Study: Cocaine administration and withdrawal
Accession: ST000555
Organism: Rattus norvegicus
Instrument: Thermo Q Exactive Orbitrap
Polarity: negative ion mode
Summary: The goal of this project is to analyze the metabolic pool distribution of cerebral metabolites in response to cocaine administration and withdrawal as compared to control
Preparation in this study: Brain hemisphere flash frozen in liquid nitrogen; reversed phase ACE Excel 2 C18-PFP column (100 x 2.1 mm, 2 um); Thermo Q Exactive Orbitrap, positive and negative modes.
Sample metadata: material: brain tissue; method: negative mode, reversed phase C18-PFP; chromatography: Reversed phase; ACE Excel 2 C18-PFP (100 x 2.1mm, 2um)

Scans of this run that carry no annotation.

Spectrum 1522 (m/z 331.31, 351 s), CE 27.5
313.24,100.0; 314.19,23.1; 331.28,4.6.

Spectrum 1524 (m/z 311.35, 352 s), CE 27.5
183.18,7.7; 293.22,100.0; 294.17,4.1; 309.84,4.0; 311.27,29.8.

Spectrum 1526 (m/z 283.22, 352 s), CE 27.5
83.06,7.4; 135.05,27.4; 145.94,8.7; 159.10,10.9; 161.03,8.5; 163.18,10.9; 173.98,65.7; 175.07,5.1; 187.24,33.0; 188.21,6.8; 189.17,11.8; 199.18,17.9; 203.16,9.1; 239.27,7.8; 255.24,8.5; 265.06,100.0; 266.20,25.1; 283.25,70.1.

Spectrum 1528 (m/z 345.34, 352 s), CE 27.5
313.25,100.0; 314.26,21.6; 331.24,4.5.

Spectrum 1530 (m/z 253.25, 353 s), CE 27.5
95.03,1.1; 136.13,1.3; 139.09,1.4; 209.09,1.3; 235.26,22.5; 236.38,7.0; 253.16,100.0.

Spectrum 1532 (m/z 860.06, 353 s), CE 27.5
279.22,33.6; 281.35,60.7; 283.28,16.1; 409.33,16.2; 417.20,98.4; 553.40,35.5; 577.22,36.3; 579.09,100.0; 580.28,26.7; 597.25,20.5; 680.40,44.4; 698.48,34.1; 725.57,27.0; 727.56,17.6; 728.91,22.5; 769.60,22.7; 770.64,38.8; 784.48,42.8.

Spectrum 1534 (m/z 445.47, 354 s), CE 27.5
191.03,10.3; 295.27,4.8; 313.28,100.0; 314.28,20.4; 415.31,33.9; 416.38,10.3; 427.34,11.3; 428.36,4.2.

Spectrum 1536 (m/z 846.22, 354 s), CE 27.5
699.44,37.0; 725.44,100.0; 726.46,22.9; 769.45,15.5; 784.48,97.9.

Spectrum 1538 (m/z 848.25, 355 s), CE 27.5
699.48,42.2; 700.43,15.1; 725.48,99.5; 726.47,54.0; 727.55,9.5; 769.44,15.7; 770.55,7.9; 784.54,100.0; 785.53,46.2.

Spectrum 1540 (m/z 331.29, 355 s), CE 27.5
313.36,100.0; 314.23,13.3.

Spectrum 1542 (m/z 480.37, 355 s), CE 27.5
408.59,13.0; 409.37,100.0; 423.47,9.9; 424.30,64.5; 425.38,5.7.

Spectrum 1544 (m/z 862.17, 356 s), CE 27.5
699.40,28.4; 725.50,71.9; 726.52,21.3; 769.49,4.8; 784.53,100.0; 785.53,14.7; 798.49,4.6.

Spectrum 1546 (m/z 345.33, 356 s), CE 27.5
313.35,100.0; 314.26,14.4.

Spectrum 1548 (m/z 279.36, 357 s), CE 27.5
234.18,9.4; 259.20,5.9; 261.17,100.0; 262.28,8.8.

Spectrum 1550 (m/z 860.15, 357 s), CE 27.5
255.26,38.5; 281.27,31.2; 305.32,19.3; 391.27,65.5; 392.23,11.8; 417.36,26.8; 553.37,74.7; 554.30,15.7; 571.44,18.8; 579.37,49.6; 603.37,11.3; 698.62,12.3; 699.56,20.3; 725.49,73.9; 769.61,22.7; 770.71,23.8; 784.45,100.0; 798.33,26.5.

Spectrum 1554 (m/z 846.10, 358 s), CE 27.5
699.50,38.8; 725.49,100.0; 726.46,20.5; 769.44,11.0; 784.55,98.9.

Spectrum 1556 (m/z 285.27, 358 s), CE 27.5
109.02,4.9; 123.02,6.2; 137.10,4.1; 159.07,12.3; 161.13,6.6; 173.37,6.4; 174.01,80.7; 175.09,8.2; 189.06,10.1; 201.23,16.9; 255.20,5.8; 265.18,10.2; 267.16,100.0; 268.22,19.5; 283.19,4.5.

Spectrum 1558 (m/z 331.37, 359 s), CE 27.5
313.29,100.0; 314.26,24.3; 331.28,4.5.

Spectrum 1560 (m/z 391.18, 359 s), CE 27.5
299.18,100.0; 317.19,43.5.

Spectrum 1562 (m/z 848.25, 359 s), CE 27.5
699.46,37.4; 700.53,16.6; 725.45,93.1; 726.52,58.7; 727.50,10.9; 769.47,11.6; 770.46,8.3; 784.51,100.0; 785.49,41.8.

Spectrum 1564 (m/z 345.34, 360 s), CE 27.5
313.34,100.0; 314.32,13.9.

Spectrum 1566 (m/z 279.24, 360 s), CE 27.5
243.18,4.3; 259.15,4.4; 261.23,100.0; 262.19,16.5.

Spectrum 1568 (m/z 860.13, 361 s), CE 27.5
241.03,18.2; 255.30,34.4; 281.26,12.0; 297.06,23.5; 305.30,21.8; 391.17,42.6; 417.34,13.5; 553.28,100.0; 554.36,13.1; 571.40,24.5; 579.23,41.1; 603.35,16.7; 604.46,8.9; 699.48,13.9; 725.46,20.4; 727.70,15.1; 770.66,10.6; 784.57,28.9.

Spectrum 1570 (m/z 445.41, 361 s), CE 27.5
191.04,11.1; 295.29,4.9; 313.33,100.0; 314.26,21.3; 415.38,35.5; 416.35,10.2; 427.29,11.4.

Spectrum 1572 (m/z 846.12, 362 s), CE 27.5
699.53,41.4; 725.49,100.0; 726.45,18.9; 769.46,12.3; 784.56,98.5.

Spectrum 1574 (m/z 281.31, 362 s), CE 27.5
97.02,4.7; 141.02,5.5; 169.00,7.4; 171.29,4.2; 190.97,4.3; 204.12,4.6; 237.11,6.6; 244.21,7.5; 248.06,14.2; 249.13,4.3; 253.17,4.8; 261.59,9.0; 262.22,100.0; 263.25,73.7; 264.32,22.2; 281.25,72.5.

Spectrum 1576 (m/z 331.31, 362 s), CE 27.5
313.29,100.0; 314.27,22.1; 331.22,4.5.

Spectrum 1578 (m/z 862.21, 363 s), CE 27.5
699.43,33.9; 700.47,8.7; 725.47,76.7; 726.42,31.2; 769.35,7.0; 784.49,100.0; 785.61,34.8; 798.42,9.7.

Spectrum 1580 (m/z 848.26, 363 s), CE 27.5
699.48,39.6; 700.58,16.9; 725.56,100.0; 726.47,58.4; 727.46,10.6; 769.46,12.6; 770.45,5.9; 784.49,88.8; 785.62,44.9.

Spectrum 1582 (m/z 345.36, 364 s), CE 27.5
313.31,100.0; 314.26,20.8; 331.33,4.5.
